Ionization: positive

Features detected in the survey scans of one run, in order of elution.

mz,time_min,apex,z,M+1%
642.621,2.61,2.0e3,-,-
663.792,2.62,7.9e3,-,-
442.863,2.62,5.4e3,3,76
690.751,2.62,5.4e3,2,60
516.290,2.62,4.9e3,-,-
682.765,2.62,3.8e3,2,75
993.103,2.62,3.7e3,-,-
435.538,2.62,3.0e3,3,62
455.511,2.62,2.5e3,3,85
473.485,2.62,2.2e3,3,78
299.897,2.62,2.0e3,-,-
466.251,2.62,1.1e4,2,44
399.521,2.62,4.0e3,3,69
485.225,2.62,2.9e3,2,53
453.511,2.62,2.1e3,3,63
535.749,2.63,6.8e3,2,50
664.368,2.63,6.6e3,3,111
618.787,2.63,4.8e3,2,65
538.757,2.63,4.0e3,1,32
442.589,2.63,3.9e3,-,-
422.736,2.63,3.2e3,-,-
323.820,2.63,3.2e3,3,49
177.139,2.63,3.2e3,-,-
538.290,2.63,3.1e3,-,-
435.752,2.63,2.7e3,2,62
434.235,2.63,2.3e3,-,-
590.259,2.63,2.3e3,-,-
498.780,2.63,8.0e3,-,-
357.504,2.63,8.0e3,3,50
498.530,2.63,7.9e3,2,66
574.491,2.63,6.9e3,-,-
574.696,2.63,6.6e3,-,-
430.263,2.63,6.1e3,-,-
574.294,2.63,5.0e3,1,32
527.770,2.63,4.2e3,-,-
574.896,2.63,3.3e3,-,-
717.864,2.63,2.9e3,2,66
717.617,2.63,2.7e3,2,109
523.073,2.63,2.3e3,-,-
436.005,2.63,2.3e3,-,-
